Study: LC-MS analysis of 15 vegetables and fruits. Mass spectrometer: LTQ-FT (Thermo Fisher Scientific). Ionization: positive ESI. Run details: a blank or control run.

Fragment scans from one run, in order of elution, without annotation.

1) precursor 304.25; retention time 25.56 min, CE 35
177.09 = 15 | 198.89 = 13 | 218.79 = 13 | 219.90 = 5 | 227.64 = 11 | 234.20 = 8 | 234.92 = 5 | 241.02 = 6 | 246.20 = 10 | 248.00 = 6 | 258.99 = 19 | 260.07 = 8 | 261.24 = 10 | 262.81 = 98 | 263.79 = 32 | 280.60 = 21 | 285.97 = 53 | 286.80 = 100

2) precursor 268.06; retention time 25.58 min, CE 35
108.80 = 8 | 136.00 = 22 | 151.99 = 9 | 169.32 = 13 | 195.78 = 14 | 205.08 = 10 | 212.11 = 85 | 222.04 = 10 | 223.16 = 34 | 224.08 = 12 | 226.42 = 33 | 227.06 = 53 | 240.12 = 17 | 246.88 = 11 | 250.08 = 100 | 252.00 = 23 | 252.75 = 20 | 267.95 = 17

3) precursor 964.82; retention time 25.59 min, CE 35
643.66 = 54 | 906.39 = 55 | 917.42 = 100 | 918.92 = 43 | 946.02 = 48

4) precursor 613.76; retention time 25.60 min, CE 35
221.34 = 37 | 237.32 = 32 | 265.06 = 15 | 305.14 = 61 | 307.47 = 24 | 308.43 = 42 | 309.39 = 26 | 349.45 = 30 | 355.31 = 31 | 397.25 = 100 | 409.08 = 29 | 414.72 = 18 | 454.97 = 69 | 541.61 = 76 | 567.71 = 46 | 575.99 = 31 | 596.41 = 40 | 605.08 = 44

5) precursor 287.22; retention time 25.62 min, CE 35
111.06 = 6 | 123.09 = 7 | 129.86 = 4 | 149.15 = 9 | 160.57 = 5 | 162.99 = 9 | 177.19 = 9 | 186.82 = 9 | 198.42 = 6 | 199.12 = 18 | 213.06 = 5 | 224.99 = 9 | 227.05 = 6 | 231.00 = 10 | 245.38 = 14 | 259.10 = 15 | 269.18 = 100 | 270.88 = 34

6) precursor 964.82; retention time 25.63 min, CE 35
895.68 = 68 | 919.60 = 100 | 928.84 = 79

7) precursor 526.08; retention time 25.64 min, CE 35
174.90 = 19 | 204.92 = 21 | 220.80 = 41 | 262.78 = 29 | 283.24 = 55 | 323.20 = 62 | 327.34 = 31 | 366.88 = 48 | 377.46 = 29 | 437.70 = 24 | 443.99 = 21 | 465.89 = 31 | 470.73 = 23 | 481.58 = 55 | 484.77 = 54 | 490.19 = 24 | 502.92 = 41 | 511.90 = 100

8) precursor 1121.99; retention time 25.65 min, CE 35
567.13 = 5 | 778.09 = 8 | 779.12 = 6 | 878.18 = 28 | 879.14 = 4 | 890.02 = 28 | 891.07 = 5 | 989.97 = 100 | 991.01 = 10 | 1121.94 = 41

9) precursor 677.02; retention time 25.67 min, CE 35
297.17 = 25 | 324.32 = 42 | 350.24 = 34 | 352.32 = 32 | 369.30 = 47 | 613.52 = 53 | 631.06 = 57 | 640.81 = 22 | 656.59 = 100 | 658.82 = 35 | 676.73 = 94

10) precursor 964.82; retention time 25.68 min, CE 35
309.34 = 89 | 803.34 = 27 | 905.94 = 100 | 964.99 = 28

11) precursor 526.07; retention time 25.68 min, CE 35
176.84 = 43 | 221.23 = 47 | 265.04 = 27 | 306.13 = 24 | 327.20 = 100 | 351.16 = 23 | 367.02 = 83 | 373.91 = 26 | 385.16 = 66 | 418.53 = 22 | 480.44 = 25 | 481.39 = 31 | 487.95 = 41 | 490.16 = 59 | 507.67 = 45 | 508.71 = 84 | 509.37 = 28 | 517.43 = 29

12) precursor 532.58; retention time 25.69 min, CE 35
280.76 = 4 | 282.41 = 100 | 294.47 = 12 | 296.59 = 5 | 356.91 = 5 | 419.90 = 6 | 461.89 = 5 | 492.09 = 8 | 501.96 = 4 | 505.45 = 10 | 509.50 = 7 | 515.67 = 17 | 532.74 = 17

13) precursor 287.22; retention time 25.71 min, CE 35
110.82 = 9 | 124.90 = 14 | 148.75 = 21 | 159.06 = 15 | 162.95 = 10 | 165.11 = 14 | 175.09 = 19 | 186.91 = 11 | 189.03 = 12 | 224.98 = 9 | 228.99 = 18 | 231.06 = 15 | 241.10 = 8 | 245.34 = 24 | 259.00 = 10 | 269.08 = 100 | 270.94 = 28 | 271.99 = 17

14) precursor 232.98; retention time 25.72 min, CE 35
191.74 = 100 | 209.80 = 13 | 217.97 = 12

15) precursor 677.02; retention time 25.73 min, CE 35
291.07 = 77 | 324.45 = 53 | 419.26 = 20 | 609.00 = 23 | 645.94 = 100 | 649.75 = 25 | 658.98 = 59 | 659.69 = 48

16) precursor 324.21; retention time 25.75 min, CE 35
268.10 = 100

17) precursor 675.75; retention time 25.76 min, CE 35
243.18 = 32 | 324.52 = 28 | 558.95 = 70 | 646.98 = 15 | 655.96 = 17 | 657.49 = 100 | 658.30 = 42

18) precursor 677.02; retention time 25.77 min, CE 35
245.26 = 17 | 363.04 = 12 | 404.70 = 38 | 526.06 = 26 | 562.96 = 28 | 617.81 = 38 | 630.42 = 14 | 631.31 = 9 | 658.71 = 76 | 659.84 = 39 | 661.25 = 100 | 676.96 = 14

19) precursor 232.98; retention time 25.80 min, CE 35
191.75 = 100 | 209.74 = 12 | 217.84 = 14

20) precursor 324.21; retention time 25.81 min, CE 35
268.10 = 26 | 269.20 = 100

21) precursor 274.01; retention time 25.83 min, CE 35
121.05 = 20 | 123.16 = 12 | 149.06 = 29 | 161.09 = 27 | 162.91 = 35 | 175.19 = 15 | 176.92 = 47 | 191.04 = 21 | 200.03 = 14 | 203.24 = 18 | 217.16 = 62 | 217.82 = 17 | 229.07 = 49 | 231.18 = 25 | 232.79 = 42 | 245.50 = 13 | 255.39 = 54 | 256.11 = 100

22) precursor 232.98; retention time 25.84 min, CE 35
191.74 = 100 | 209.73 = 15 | 217.99 = 11

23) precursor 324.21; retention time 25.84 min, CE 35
268.21 = 38 | 269.12 = 100 | 284.10 = 4 | 307.03 = 5

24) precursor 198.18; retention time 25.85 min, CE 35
66.87 = 21 | 68.86 = 38 | 70.92 = 15 | 80.85 = 47 | 82.91 = 94 | 85.89 = 18 | 92.93 = 40 | 94.86 = 48 | 96.91 = 100 | 99.90 = 25 | 104.90 = 13 | 106.89 = 47 | 111.01 = 32 | 113.96 = 24 | 120.99 = 52 | 124.97 = 15 | 128.04 = 34 | 180.00 = 31

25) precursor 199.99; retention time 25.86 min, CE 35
82.89 = 5 | 158.82 = 100 | 181.84 = 12

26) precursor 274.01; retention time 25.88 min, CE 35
106.99 = 18 | 121.23 = 24 | 134.90 = 12 | 149.04 = 41 | 160.05 = 11 | 163.13 = 66 | 165.30 = 11 | 177.11 = 28 | 188.93 = 24 | 191.18 = 42 | 199.17 = 15 | 203.23 = 19 | 217.18 = 49 | 228.92 = 28 | 232.93 = 60 | 245.43 = 14 | 255.12 = 42 | 256.01 = 100

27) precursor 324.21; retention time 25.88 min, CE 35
268.14 = 35 | 269.11 = 100 | 307.28 = 5

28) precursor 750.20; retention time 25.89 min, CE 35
608.98 = 65 | 631.20 = 97 | 661.36 = 26 | 677.34 = 100 | 732.26 = 33

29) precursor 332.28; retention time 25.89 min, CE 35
115.16 = 5 | 171.18 = 16 | 252.72 = 5 | 254.12 = 5 | 256.10 = 8 | 261.07 = 7 | 276.40 = 7 | 287.08 = 9 | 290.85 = 40 | 296.37 = 18 | 305.06 = 12 | 308.97 = 17 | 313.92 = 100 | 314.82 = 9 | 316.16 = 11 | 318.08 = 9 | 331.97 = 9

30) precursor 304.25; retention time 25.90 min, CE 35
165.01 = 6 | 169.54 = 7 | 227.92 = 4 | 243.34 = 6 | 258.82 = 12 | 262.90 = 100 | 263.87 = 12 | 277.02 = 6 | 285.85 = 58 | 286.92 = 39 | 290.15 = 7

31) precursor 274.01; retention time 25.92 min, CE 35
82.85 = 12 | 104.94 = 12 | 120.91 = 17 | 132.96 = 30 | 134.89 = 33 | 149.11 = 14 | 160.56 = 14 | 162.96 = 47 | 173.04 = 15 | 177.05 = 19 | 189.24 = 28 | 203.05 = 13 | 217.24 = 42 | 232.78 = 69 | 238.26 = 21 | 246.69 = 22 | 255.45 = 100 | 256.10 = 79

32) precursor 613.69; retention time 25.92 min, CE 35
221.25 = 7 | 305.43 = 9 | 307.31 = 100 | 308.39 = 17 | 320.93 = 14 | 334.55 = 9 | 392.98 = 7 | 398.24 = 16 | 411.18 = 5 | 551.84 = 18 | 568.95 = 5 | 587.28 = 8 | 596.05 = 12 | 597.54 = 5

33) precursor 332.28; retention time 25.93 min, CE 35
141.25 = 7 | 165.13 = 10 | 222.98 = 8 | 254.08 = 9 | 254.93 = 12 | 260.17 = 8 | 266.91 = 8 | 285.95 = 23 | 287.15 = 17 | 289.86 = 8 | 290.99 = 24 | 291.87 = 10 | 304.35 = 15 | 311.93 = 12 | 314.07 = 100 | 315.19 = 13 | 316.96 = 7 | 318.32 = 8

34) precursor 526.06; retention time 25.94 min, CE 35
176.99 = 48 | 189.09 = 21 | 220.87 = 42 | 263.60 = 32 | 282.64 = 55 | 340.78 = 29 | 367.11 = 100 | 385.25 = 70 | 386.13 = 22 | 392.26 = 65 | 402.89 = 21 | 480.20 = 46 | 480.90 = 32 | 493.21 = 25 | 508.77 = 61 | 511.90 = 26 | 515.92 = 66 | 526.44 = 67

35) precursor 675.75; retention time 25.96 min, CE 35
323.27 = 95 | 439.13 = 93 | 542.92 = 20 | 567.15 = 16 | 629.57 = 17 | 656.89 = 83 | 657.54 = 91 | 658.27 = 100

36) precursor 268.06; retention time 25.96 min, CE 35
135.97 = 11 | 139.93 = 5 | 181.75 = 5 | 182.83 = 6 | 195.80 = 5 | 198.03 = 5 | 209.20 = 5 | 212.05 = 60 | 222.86 = 11 | 224.01 = 13 | 225.11 = 7 | 226.79 = 50 | 240.05 = 6 | 240.97 = 7 | 244.58 = 8 | 249.88 = 100 | 268.16 = 4

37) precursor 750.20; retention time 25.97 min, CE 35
645.30 = 85 | 687.75 = 20 | 731.85 = 100 | 732.65 = 81 | 735.29 = 24 | 750.47 = 74

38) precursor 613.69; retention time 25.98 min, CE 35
223.24 = 18 | 306.33 = 52 | 307.51 = 43 | 323.13 = 41 | 349.38 = 70 | 354.89 = 38 | 369.43 = 34 | 413.49 = 92 | 415.07 = 23 | 504.37 = 100 | 515.99 = 22 | 543.25 = 27 | 556.42 = 36 | 567.77 = 65 | 571.95 = 80 | 578.79 = 18 | 579.80 = 30 | 582.19 = 26

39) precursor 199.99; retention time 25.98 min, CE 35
158.87 = 100 | 182.10 = 5

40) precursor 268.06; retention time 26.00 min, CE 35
82.95 = 8 | 111.00 = 5 | 135.97 = 9 | 184.05 = 5 | 193.63 = 6 | 195.98 = 10 | 212.06 = 65 | 222.96 = 17 | 225.13 = 8 | 226.84 = 100 | 232.06 = 7 | 236.12 = 9 | 240.13 = 20 | 244.67 = 9 | 249.90 = 73 | 252.04 = 9 | 252.91 = 10 | 267.98 = 7

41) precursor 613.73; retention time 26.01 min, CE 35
198.75 = 18 | 204.74 = 6 | 221.32 = 22 | 235.81 = 6 | 264.15 = 5 | 282.79 = 7 | 307.43 = 100 | 308.29 = 32 | 349.44 = 8 | 386.32 = 5 | 397.34 = 11 | 455.10 = 32 | 521.02 = 8 | 525.96 = 17 | 567.51 = 25 | 595.07 = 57 | 595.84 = 15 | 613.67 = 25

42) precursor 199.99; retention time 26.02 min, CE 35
158.81 = 100 | 182.02 = 8

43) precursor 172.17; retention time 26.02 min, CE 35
88.93 = 8 | 115.91 = 7 | 130.81 = 100 | 148.77 = 5 | 153.98 = 24

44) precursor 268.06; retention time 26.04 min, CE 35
94.89 = 6 | 122.96 = 5 | 136.03 = 14 | 141.76 = 10 | 147.01 = 6 | 185.78 = 7 | 195.89 = 12 | 210.26 = 6 | 212.10 = 50 | 218.82 = 8 | 222.54 = 12 | 223.20 = 12 | 226.90 = 69 | 240.06 = 13 | 241.14 = 15 | 244.75 = 10 | 249.91 = 100 | 250.94 = 9

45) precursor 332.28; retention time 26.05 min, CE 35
111.12 = 5 | 248.02 = 4 | 254.77 = 10 | 256.00 = 13 | 269.14 = 11 | 283.64 = 8 | 285.51 = 5 | 286.15 = 12 | 287.17 = 7 | 290.97 = 36 | 292.03 = 5 | 304.74 = 13 | 309.85 = 6 | 313.84 = 100 | 315.06 = 6 | 317.29 = 7 | 322.68 = 8

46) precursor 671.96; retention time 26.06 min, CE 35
254.90 = 32 | 411.34 = 11 | 439.22 = 23 | 455.46 = 100 | 473.21 = 38 | 513.12 = 39 | 531.37 = 92 | 546.61 = 22 | 639.73 = 31 | 653.38 = 29

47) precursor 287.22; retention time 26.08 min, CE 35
108.96 = 15 | 123.09 = 16 | 125.02 = 11 | 146.88 = 11 | 148.99 = 29 | 163.01 = 10 | 173.17 = 16 | 175.16 = 10 | 177.11 = 34 | 199.06 = 20 | 223.01 = 12 | 224.91 = 43 | 242.91 = 14 | 244.93 = 13 | 245.95 = 17 | 259.09 = 17 | 269.16 = 100 | 270.79 = 46

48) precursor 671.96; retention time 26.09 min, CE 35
265.10 = 89 | 309.09 = 24 | 369.34 = 9 | 389.13 = 33 | 435.21 = 30 | 455.12 = 49 | 473.23 = 38 | 513.26 = 71 | 531.17 = 14 | 626.47 = 17 | 627.29 = 31 | 634.89 = 32 | 636.15 = 47 | 646.79 = 53 | 648.37 = 34 | 653.06 = 23 | 654.04 = 100 | 654.81 = 28

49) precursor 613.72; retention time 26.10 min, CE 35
307.31 = 78 | 308.31 = 55 | 349.40 = 15 | 350.74 = 18 | 355.13 = 36 | 379.09 = 42 | 415.08 = 100 | 473.25 = 68 | 477.35 = 45 | 509.42 = 37 | 521.18 = 57 | 577.61 = 44 | 595.50 = 44 | 599.80 = 24

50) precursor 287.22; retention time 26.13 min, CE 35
120.82 = 11 | 124.87 = 18 | 149.05 = 12 | 159.07 = 11 | 162.57 = 10 | 163.21 = 10 | 176.95 = 11 | 189.10 = 16 | 191.22 = 11 | 199.06 = 19 | 222.88 = 11 | 225.00 = 10 | 229.32 = 9 | 231.17 = 10 | 245.68 = 28 | 269.11 = 100 | 270.97 = 38 | 273.00 = 11

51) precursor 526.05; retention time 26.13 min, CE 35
220.81 = 22 | 282.80 = 19 | 323.11 = 15 | 341.38 = 12 | 366.98 = 100 | 385.33 = 15 | 395.48 = 37 | 413.98 = 29 | 420.46 = 13 | 455.95 = 19 | 475.26 = 13 | 478.53 = 13 | 484.36 = 13 | 489.89 = 17 | 497.20 = 14 | 507.65 = 56 | 508.70 = 100 | 509.42 = 21

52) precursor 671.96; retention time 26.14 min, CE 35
221.32 = 22 | 239.24 = 17 | 247.08 = 18 | 309.29 = 12 | 353.15 = 22 | 397.21 = 45 | 408.72 = 26 | 415.53 = 45 | 419.15 = 25 | 426.11 = 31 | 455.37 = 44 | 459.99 = 41 | 462.36 = 41 | 512.93 = 12 | 531.45 = 42 | 629.89 = 11 | 635.63 = 69 | 653.72 = 100

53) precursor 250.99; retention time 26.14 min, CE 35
116.92 = 16 | 130.97 = 4 | 139.00 = 6 | 175.03 = 14 | 177.26 = 4 | 181.12 = 6 | 193.07 = 7 | 195.12 = 18 | 204.95 = 17 | 207.08 = 14 | 208.98 = 31 | 209.90 = 93 | 223.19 = 11 | 227.90 = 17 | 230.89 = 6 | 233.03 = 100 | 234.94 = 20 | 250.98 = 4

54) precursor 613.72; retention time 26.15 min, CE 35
220.97 = 10 | 305.15 = 6 | 306.15 = 15 | 307.18 = 100 | 308.57 = 56 | 309.50 = 8 | 350.95 = 15 | 367.31 = 7 | 415.48 = 38 | 515.39 = 4 | 572.06 = 19 | 577.48 = 16 | 593.42 = 12 | 595.89 = 35 | 596.99 = 8

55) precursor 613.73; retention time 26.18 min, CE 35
176.93 = 12 | 269.17 = 34 | 305.91 = 100 | 306.59 = 11 | 307.34 = 68 | 308.26 = 13 | 309.42 = 15 | 310.48 = 9 | 349.50 = 40 | 397.26 = 25 | 415.08 = 56 | 455.28 = 34 | 473.39 = 8 | 506.92 = 10 | 533.75 = 17 | 572.78 = 10 | 585.21 = 18 | 596.68 = 38

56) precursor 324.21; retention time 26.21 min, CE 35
268.09 = 100

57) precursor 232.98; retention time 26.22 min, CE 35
191.77 = 100 | 209.82 = 13 | 217.87 = 13

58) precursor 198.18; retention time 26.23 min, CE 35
66.83 = 18 | 68.83 = 47 | 71.92 = 17 | 78.90 = 19 | 80.93 = 52 | 82.83 = 98 | 85.94 = 18 | 92.92 = 36 | 94.89 = 49 | 96.87 = 100 | 99.99 = 22 | 106.93 = 55 | 108.98 = 20 | 111.03 = 29 | 114.02 = 27 | 120.97 = 55 | 125.04 = 19 | 127.95 = 33

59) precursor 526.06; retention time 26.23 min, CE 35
172.72 = 18 | 221.01 = 42 | 267.83 = 16 | 279.12 = 11 | 282.93 = 100 | 309.12 = 16 | 311.02 = 17 | 323.14 = 15 | 327.29 = 43 | 367.15 = 42 | 396.10 = 11 | 401.13 = 12 | 438.24 = 20 | 452.78 = 9 | 480.13 = 30 | 506.07 = 10 | 507.53 = 36 | 508.96 = 94

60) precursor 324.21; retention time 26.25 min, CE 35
268.08 = 100
